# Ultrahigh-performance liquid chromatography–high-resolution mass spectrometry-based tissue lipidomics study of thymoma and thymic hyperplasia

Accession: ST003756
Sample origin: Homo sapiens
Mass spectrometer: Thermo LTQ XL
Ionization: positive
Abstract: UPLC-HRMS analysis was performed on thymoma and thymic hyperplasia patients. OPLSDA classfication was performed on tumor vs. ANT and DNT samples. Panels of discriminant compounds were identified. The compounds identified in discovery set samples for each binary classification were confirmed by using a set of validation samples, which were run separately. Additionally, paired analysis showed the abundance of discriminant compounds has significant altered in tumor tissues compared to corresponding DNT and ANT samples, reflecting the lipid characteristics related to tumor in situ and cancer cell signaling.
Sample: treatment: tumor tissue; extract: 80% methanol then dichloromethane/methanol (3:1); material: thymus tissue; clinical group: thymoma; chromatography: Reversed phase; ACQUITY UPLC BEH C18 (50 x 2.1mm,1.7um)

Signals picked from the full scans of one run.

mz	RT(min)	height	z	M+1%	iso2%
186.044	0.05	1.1e5	-	-	-
118.086	0.29	9.9e4	-	-	-
452.383	0.32	1.4e4	-	-	-
332.331	0.34	1.7e4	-	-	-
767.688	0.43	6.4e4	1	33	-
382.332	0.43	2.6e4	-	-	-
412.378	0.43	2.0e4	-	-	-
789.668	0.43	1.6e4	-	-	-
356.316	0.43	1.6e4	-	-	-
336.326	0.43	1.2e4	-	-	-
137.045	0.44	4.2e4	-	-	-
370.242	0.46	1.3e4	-	-	-
248.150	0.47	1.1e5	-	-	-
358.200	0.47	7.7e4	-	-	-
241.155	0.47	6.6e4	-	-	-
104.091	0.47	5.3e4	-	-	-
204.127	0.47	3.6e4	-	-	-
258.110	0.47	2.7e4	-	-	-
384.354	0.47	2.6e4	-	-	-
388.258	0.47	2.2e4	-	-	-
204.118	0.47	2.0e4	-	-	-
200.008	0.47	1.5e4	-	-	-
546.346	0.47	1.5e4	-	-	-
634.401	0.47	1.4e4	-	-	-
269.088	0.49	1.0e5	-	-	-
249.156	0.49	9.4e4	-	-	-
409.188	0.49	6.4e4	-	-	-
137.048	0.49	2.3e4	-	-	-
229.154	0.49	2.2e4	-	-	-
497.234	0.50	1.0e5	1	19	-
181.097	0.50	9.2e4	-	-	-
154.059	0.50	7.9e4	-	-	-
140.068	0.50	5.5e4	-	-	-
344.227	0.50	4.6e4	-	-	-
200.004	0.50	4.3e4	-	-	-
169.986	0.50	3.8e4	-	-	-
305.157	0.50	3.3e4	-	-	-
585.285	0.50	3.0e4	-	-	-
306.170	0.50	2.7e4	-	-	-
629.312	0.50	2.2e4	-	-	-
